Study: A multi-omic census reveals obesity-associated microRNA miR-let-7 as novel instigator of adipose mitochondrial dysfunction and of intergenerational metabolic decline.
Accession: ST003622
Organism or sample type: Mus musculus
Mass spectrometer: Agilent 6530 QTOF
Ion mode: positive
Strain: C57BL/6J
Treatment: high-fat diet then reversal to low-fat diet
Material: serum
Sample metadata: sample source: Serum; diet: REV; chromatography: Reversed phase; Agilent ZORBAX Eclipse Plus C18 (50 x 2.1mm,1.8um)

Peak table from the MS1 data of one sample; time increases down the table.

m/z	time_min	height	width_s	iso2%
581.214	6.03	1.4e3	3	-
133.101	6.03	7.1e2	3	-
263.128	6.04	2.9e3	2	-
321.135	6.04	2.3e3	2	-
250.178	6.04	3.0e3	4	-
923.013	6.04	2.6e3	85	-
395.205	6.04	7.4e2	2	-
266.154	6.04	7.2e2	3	-
228.194	6.05	3.6e3	3	-
340.354	6.05	2.7e3	2	-
277.107	6.05	2.2e3	2	-
272.153	6.05	1.7e3	3	-
271.153	6.05	7.2e2	2	-
318.174	6.05	9.4e2	2	-
261.143	6.06	7.3e2	2	-
274.144	6.06	2.1e3	2	-
441.299	6.06	2.1e3	3	-
663.191	6.06	1.8e3	4	-
525.373	6.06	9.3e2	35	-
251.128	6.06	8.7e2	2	-
625.242	6.07	1.7e3	4	-
302.141	6.07	1.5e3	3	-
233.116	6.07	1.0e3	2	-
620.280	6.07	1.0e3	1	-
272.255	6.08	1.6e3	2	-
100.156	6.08	6.9e2	8	-
378.240	6.09	2.9e3	2	-
101.076	6.09	2.0e3	19	-
136.049	6.09	9.9e2	3	-
132.102	6.09	8.5e2	8	-
664.304	6.09	8.3e2	4	-
301.074	6.10	1.7e3	2	-
279.093	6.10	1.6e3	2	-
121.171	6.10	1.2e3	4	-
691.247	6.10	3.4e3	3	-
300.293	6.10	7.1e2	4	-
270.316	6.11	2.4e3	2	-
243.102	6.11	1.2e3	2	-
271.154	6.11	7.2e2	9	-
155.106	6.12	1.4e3	2	-
735.272	6.12	1.0e3	4	-
442.300	6.12	7.2e2	10	-
106.087	6.13	7.7e2	16	-
213.130	6.13	6.8e2	2	-
355.263	6.13	1.3e3	2	-
195.174	6.14	3.0e3	2	-
373.273	6.14	2.4e3	2	-
426.319	6.14	1.9e3	2	-
177.162	6.14	1.6e3	2	-
546.351	6.14	9.0e2	23	-
90.508	6.14	7.2e2	8	-
349.196	6.14	6.8e2	4	-
239.162	6.15	1.0e3	2	-
125.987	6.16	1.0e3	7	-
524.371	6.16	2.7e3	40	-
219.138	6.16	1.2e3	2	-
342.373	6.17	2.9e3	2	-
140.066	6.17	1.7e3	2	-
247.132	6.18	1.6e3	3	-
132.100	6.18	7.1e2	7	-
457.270	6.19	9.9e2	3	-
318.173	6.19	7.9e2	1	-
255.158	6.20	4.1e3	1	-
272.186	6.20	1.7e3	2	-
182.980	6.20	1.1e3	6	-
214.089	6.21	9.4e2	1	-
357.279	6.21	1.2e3	1	-
293.136	6.21	7.9e2	2	-
167.103	6.21	7.0e2	4	-
156.043	6.22	7.2e2	5	-
276.161	6.23	1.8e3	2	-
100.156	6.23	8.3e2	7	-
495.202	6.24	9.5e2	3	-
503.145	6.24	8.1e2	3	-
158.963	6.25	8.5e2	7	-
125.984	6.25	6.9e2	7	-
122.091	6.25	1.0e3	3	-
106.085	6.26	9.0e2	14	-
261.149	6.26	3.4e3	2	-
188.071	6.26	2.0e3	2	-
479.227	6.28	2.4e3	7	-
257.299	6.29	1.1e3	2	-
391.210	6.30	2.4e3	2	-
330.334	6.30	1.1e3	2	-
351.211	6.30	1.1e3	10	-
177.162	6.30	8.3e2	2	-
274.270	6.30	7.7e2	4	-
421.318	6.30	7.4e2	3	-
195.174	6.30	1.6e3	2	-
100.155	6.30	1.0e3	5	-
339.155	6.30	9.4e2	3	-
558.414	6.30	8.5e2	6	-
274.201	6.30	7.9e2	6	-
262.143	6.31	1.6e3	3	-
348.204	6.31	7.9e2	1	-
409.278	6.32	1.9e3	1	-
279.157	6.32	1.7e3	4	-
323.187	6.32	7.4e2	5	-
182.978	6.33	8.9e2	2	-
205.142	6.33	8.6e2	8	-
